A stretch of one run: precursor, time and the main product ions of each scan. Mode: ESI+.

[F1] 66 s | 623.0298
623.0325:100.0
558.0160:20.9
540.0063:68.0
477.9905:36.2
475.9941:22.9
455.9867:21.5
415.9731:25.2
413.9782:20.7
393.9701:36.0
351.9607:19.3
331.9546:18.8

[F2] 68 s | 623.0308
623.0330:100.0
558.0150:26.6
540.0074:69.4
477.9891:34.9
475.9940:21.6
455.9917:28.3
415.9713:20.1
413.9769:25.9
393.9721:36.4
351.9604:14.8
331.9543:19.8
289.9433:13.2

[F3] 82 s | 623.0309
623.0307:100.0
558.0193:23.7
540.0043:68.6
477.9881:27.0
475.9934:26.4
455.9882:26.3
415.9717:16.2
413.9775:19.9
393.9711:27.8
351.9589:12.5
331.9539:14.4
289.9415:15.2
125.9911:8.8

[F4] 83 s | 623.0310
623.0309:100.0
558.0148:21.5
540.0062:77.7
477.9906:37.0
475.9954:32.1
455.9883:23.5
415.9737:15.9
413.9766:23.7
393.9718:47.3
351.9594:14.8
331.9555:20.1
289.9432:13.8
269.9388:13.0

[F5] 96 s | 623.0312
623.0307:100.0
558.0157:23.0
540.0071:65.4
477.9899:36.0
475.9911:20.6
455.9882:19.7
415.9740:17.7
413.9757:12.9
393.9697:29.2
331.9553:23.0
269.9369:14.0
125.9917:18.8

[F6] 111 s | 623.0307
623.0319:100.0
558.0156:20.6
540.0071:74.5
477.9903:30.9
475.9932:27.2
455.9879:25.0
415.9740:13.3
413.9782:14.5
393.9714:31.8
351.9620:19.7
331.9546:24.4
291.9390:14.0
289.9431:15.7

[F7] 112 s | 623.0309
623.0311:100.0
558.0162:26.9
541.0108:12.8
540.0058:69.2
477.9898:35.5
475.9929:34.0
455.9879:24.3
415.9733:19.9
413.9789:27.3
393.9708:48.4
353.9571:14.8
351.9624:23.1
331.9547:26.2
291.9405:13.1
290.9279:10.8
289.9441:19.2
269.9360:14.2
125.9914:21.0

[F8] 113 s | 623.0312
623.0311:100.0
558.0181:25.8
541.0096:11.5
540.0056:67.0
477.9912:38.2
475.9954:29.9
455.9904:24.5
415.9724:19.0
413.9777:22.7
393.9710:39.6
373.9632:8.5
353.9549:12.3
351.9587:19.8
331.9549:21.3
291.9397:10.3
290.9271:9.0
289.9433:15.5
287.9466:10.1
269.9387:11.3
125.9925:10.0

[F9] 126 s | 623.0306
623.0320:100.0
558.0179:27.5
540.0065:75.7
477.9913:44.4
475.9934:32.5
455.9901:30.8
415.9720:18.2
413.9769:27.4
393.9704:38.6
351.9597:21.3
331.9562:25.1
291.9403:13.6
290.9292:12.9
289.9442:21.2
269.9361:15.7
125.9921:17.6

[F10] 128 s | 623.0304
623.0348:100.0
558.0170:28.4
540.0059:73.9
477.9897:37.0
475.9968:26.9
455.9868:25.8
415.9727:16.8
413.9757:19.0
395.9659:10.6
393.9707:31.4
351.9614:17.5
331.9534:18.3
289.9431:13.6
125.9921:12.0

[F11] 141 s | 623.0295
623.0308:100.0
558.0213:26.7
540.0074:72.6
477.9900:39.8
475.9953:32.1
455.9883:28.5
415.9718:26.4
413.9760:20.9
393.9714:40.7
351.9598:20.2
333.9504:10.2
331.9518:30.6
329.9574:11.9
309.9524:9.3
291.9395:11.5
290.9286:9.2
289.9449:16.8
287.9493:12.3
269.9364:17.3
125.9913:18.1

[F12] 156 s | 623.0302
623.0307:100.0
558.0175:26.7
540.0054:73.9
477.9890:39.4
475.9955:26.2
455.9875:21.4
415.9735:19.8
413.9775:20.9
393.9715:40.3
351.9586:16.3
331.9548:19.7
329.9564:12.3
289.9442:15.2
125.9910:10.2

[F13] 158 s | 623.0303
623.0322:100.0
558.0172:28.5
540.0061:61.3
477.9885:38.6
475.9942:27.5
455.9880:21.0
415.9724:21.1
413.9778:20.0
393.9701:34.2
351.9609:12.0
331.9538:16.9
289.9427:13.9
269.9367:11.8

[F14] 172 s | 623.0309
623.0319:100.0
558.0173:22.9
540.0042:66.3
477.9880:30.1
475.9925:25.4
455.9904:20.5
415.9735:16.0
413.9749:13.7
393.9708:32.9
351.9621:17.1
331.9527:25.7
289.9437:14.8

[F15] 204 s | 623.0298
623.0330:100.0
558.0181:18.8
540.0064:68.7
477.9888:37.0
475.9932:31.4
455.9900:17.8
415.9733:13.9
413.9762:20.3
393.9709:33.7
351.9620:20.2
331.9530:18.0
289.9442:19.5
125.9906:11.8

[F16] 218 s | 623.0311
623.0322:100.0
558.0145:24.0
540.0070:72.9
477.9882:39.6
475.9949:29.2
415.9727:18.6
393.9697:30.1
331.9520:26.9
289.9441:16.4
125.9908:14.2

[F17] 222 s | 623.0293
623.0322:100.0
540.0062:87.1
477.9893:51.3
475.9946:32.1
455.9860:32.4
415.9734:20.5
413.9783:21.0
393.9702:33.3
331.9532:22.1
125.9909:18.8

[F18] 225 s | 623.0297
623.0330:100.0
558.0140:37.6
540.0071:82.2
477.9908:40.0
475.9951:28.3
455.9873:31.1
413.9759:23.3
393.9711:42.8
351.9595:17.1
331.9548:25.3
329.9554:15.2
289.9417:22.1

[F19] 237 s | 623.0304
623.0316:100.0
558.0143:22.0
540.0043:65.5
477.9898:38.7
475.9942:23.6
455.9865:23.2
415.9724:21.0
413.9760:16.7
393.9684:26.3
351.9598:18.7
331.9528:16.4

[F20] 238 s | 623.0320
623.0325:100.0
540.0050:80.0
477.9872:39.1
475.9916:23.0
455.9872:21.1
393.9683:28.9
331.9529:28.5

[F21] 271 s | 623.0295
623.0317:100.0
558.0168:31.7
540.0058:68.3
477.9873:30.9
475.9929:24.5
455.9870:26.3
393.9720:35.8
331.9539:24.7

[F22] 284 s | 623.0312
623.0302:100.0
558.0143:25.6
540.0045:73.0
477.9890:26.9
475.9932:31.7
393.9704:39.9
351.9637:28.0
289.9433:23.9

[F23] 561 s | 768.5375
398.2421:15.4
394.2838:7.5
393.2855:33.2
377.2617:22.2
376.2586:100.0

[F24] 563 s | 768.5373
398.2418:19.9
394.2826:9.8
393.2856:31.6
377.2632:24.0
376.2594:100.0

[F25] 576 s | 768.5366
398.2416:14.5
394.2834:9.8
393.2855:28.3
377.2629:22.8
376.2603:100.0

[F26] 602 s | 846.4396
437.1935:8.5
433.2411:5.1
432.2379:21.5
416.2135:12.5
415.2107:49.3
281.1385:9.6
147.0648:5.6
135.0800:31.4
129.0543:5.1
120.0884:6.0
119.0851:100.0

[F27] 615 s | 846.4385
437.1919:9.7
433.2401:6.0
432.2371:23.0
416.2142:11.8
415.2108:51.7
281.1372:10.1
147.0649:5.3
136.0826:3.3
135.0797:35.0
129.0539:4.6
120.0888:9.2
119.0850:100.0

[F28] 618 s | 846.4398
437.1942:12.2
433.2418:5.2
432.2381:21.2
416.2143:9.7
415.2118:46.3
281.1375:8.5
147.0650:4.6
135.0799:36.6
129.0545:3.8
120.0885:8.2
119.0853:100.0

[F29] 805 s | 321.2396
321.2398:100.0
105.0698:10.9

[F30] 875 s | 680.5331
515.8967:8.0
515.3954:11.4
354.2693:23.0
353.2658:100.0
350.7592:7.8
350.2574:18.5
231.1432:4.0

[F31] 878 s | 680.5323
515.8981:6.9
515.3953:11.3
354.2702:22.8
353.2662:100.0
350.7596:7.9
350.2582:17.5
231.1428:4.3

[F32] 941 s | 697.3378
659.2867:9.7
639.3082:7.6
638.3082:41.9
637.3038:100.0
582.2457:12.1
581.2424:42.8
525.1799:22.7
394.0905:5.5
393.0867:26.6
337.0245:21.0
239.0455:4.9
184.0727:8.3
147.1164:7.5

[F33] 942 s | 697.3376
660.2927:7.1
659.2862:22.3
639.3056:6.7
638.3084:42.0
637.3047:100.0
582.2445:13.5
581.2425:45.8
526.1835:5.6
525.1813:19.6
394.0860:4.7
393.0871:29.2
337.0241:24.6
184.0730:11.8
147.1166:5.5

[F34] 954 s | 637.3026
637.3040:100.0
582.2467:6.9
581.2415:24.4
526.1846:4.6
525.1805:16.6
469.1162:5.9
394.0903:4.9
393.0863:34.2
338.0276:6.1
337.0238:53.4
264.2686:7.5
239.0458:8.3
184.0734:24.9
147.1166:23.7
104.1067:5.5
83.0489:6.5

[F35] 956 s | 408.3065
284.2676:39.7
250.1769:100.0
221.1745:54.3
94.0252:26.4
81.0182:41.1

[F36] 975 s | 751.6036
394.3006:22.3
393.2974:100.0
184.0729:13.0

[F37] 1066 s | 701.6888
365.3608:25.5
364.3573:100.0
184.0731:65.2
86.0960:3.3

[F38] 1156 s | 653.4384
653.4398:13.1
633.6360:3.2
265.2724:4.8
264.2682:9.4
120.0887:10.0
119.0851:100.0

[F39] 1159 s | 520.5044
520.5038:72.0
518.4725:8.6
502.4955:5.4
446.4002:9.4
282.2783:14.1
265.2710:15.6
264.2687:100.0
252.2679:9.8
124.1202:7.3
123.1165:44.7
109.0999:6.1
95.0853:8.0
81.0693:15.5

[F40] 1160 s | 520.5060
520.5008:54.9
518.4682:7.2
446.3992:11.4
282.2794:14.9
265.2719:16.6
264.2682:100.0
252.2690:8.9
124.1206:5.1
123.1165:43.9
109.1011:3.6
97.1006:4.0
95.0851:6.5
82.0654:4.2
81.0695:10.6

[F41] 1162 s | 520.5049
520.5020:58.6
518.4730:9.0
502.4947:5.4
446.3981:10.7
282.2783:15.3
265.2708:19.5
264.2688:100.0
252.2675:9.5
124.1205:5.6
123.1169:49.1
95.0854:10.4
84.0808:3.5
82.0653:6.4
81.0695:13.5

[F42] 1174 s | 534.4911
532.4885:5.9
520.5076:32.4
502.4989:4.1
282.2789:13.3
264.2686:100.0
252.2696:11.4
123.1161:9.0
95.0855:3.5
81.0693:4.6

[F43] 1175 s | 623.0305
623.0305:100.0
605.6014:12.9
604.6033:23.8
558.0171:23.5
540.0073:68.8
477.9865:23.1
475.9944:18.6
455.9869:19.7
415.9731:20.6
413.9771:25.0
393.9713:30.6
351.9603:12.2
331.9515:22.0
290.9239:11.4
289.9443:16.2
287.9469:10.2
282.2790:14.7
265.2720:21.0
264.2681:89.9
252.2686:11.7
125.9915:11.3

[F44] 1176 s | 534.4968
534.5002:13.9
532.4862:4.6
520.5076:36.9
502.4975:4.4
282.2793:15.6
264.2686:100.0
252.2689:10.2
123.1168:10.4
95.0852:3.5
81.0697:4.9

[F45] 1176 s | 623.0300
623.0317:100.0
604.6010:30.1
558.0186:20.8
540.0070:58.8
477.9876:27.5
475.9951:19.4
455.9865:28.3
415.9745:16.0
413.9771:22.3
393.9708:40.4
373.9632:12.7
351.9588:15.0
331.9547:22.2
290.9269:10.6
289.9433:12.6
282.2806:13.5
265.2712:14.6
264.2689:95.2
252.2675:12.4
125.9921:10.8

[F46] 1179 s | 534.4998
534.5027:12.7
532.4910:4.9
520.5078:37.5
502.4995:4.5
282.2787:13.6
264.2682:100.0
252.2691:9.6
123.1161:6.2
109.1007:3.1
95.0856:4.7
82.0650:4.6
81.0693:3.7

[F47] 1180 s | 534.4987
534.5009:12.3
532.4836:4.1
520.5074:34.8
502.4967:3.7
282.2792:14.6
264.2685:100.0
252.2674:9.5
123.1164:10.9
95.0847:3.5
82.0651:3.5

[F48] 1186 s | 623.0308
623.0306:89.0
605.6053:14.2
604.6030:28.1
540.0063:63.6
477.9894:33.9
475.9962:28.5
455.9886:20.7
415.9716:23.5
413.9767:21.0
393.9706:31.2
351.9576:14.9
340.3556:14.6
331.9545:19.7
289.9422:13.3
282.2797:17.3
269.9362:10.9
265.2709:29.9
264.2685:100.0
252.2687:17.3
95.0842:9.2

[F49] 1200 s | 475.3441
475.3440:85.2
323.1530:4.8
321.1362:4.8
305.1417:6.7
283.0847:13.4
268.0889:4.8
267.0895:23.5
265.0735:14.0
264.2693:3.8
251.0937:5.9
250.0802:6.7
249.0795:30.1
247.0651:4.8
227.0222:14.3
211.0272:21.1
210.0128:3.7
209.0112:23.1
207.0320:6.3
200.9714:4.3
195.0160:6.0
194.0166:15.5
193.0164:100.0
182.9598:7.8
168.9429:6.1
166.9640:15.2
152.9488:13.0
150.9696:20.4
136.9543:14.8

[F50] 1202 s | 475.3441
475.3441:90.6
339.1469:4.2
323.1523:4.3
321.1362:4.7
305.1426:7.0
283.0844:14.9
268.0895:4.6
267.0898:23.9
265.0732:13.8
251.0939:5.7
250.0789:6.1
249.0792:30.3
227.0219:12.0
211.0271:19.2
210.0120:4.1
209.0115:20.9
207.0317:7.6
200.9694:7.3
195.0142:6.1
194.0162:16.6
193.0162:100.0
191.0010:4.7
182.9596:8.7
168.9435:8.1
166.9644:15.1
152.9488:12.7
150.9693:23.8
136.9534:14.5

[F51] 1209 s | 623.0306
623.0318:67.3
604.6038:33.1
558.0153:18.3
540.0063:60.0
477.9872:25.0
475.9951:21.0
415.9760:15.9
413.9790:16.1
393.9695:24.6
331.9538:16.3
289.9434:11.2
282.2795:20.6
265.2712:21.6
264.2682:100.0
125.9912:11.2

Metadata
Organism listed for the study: Burkholderia cenocepacia
Acquired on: impact II
Study: Burkholderia trimethoprim SCFM2vsLB
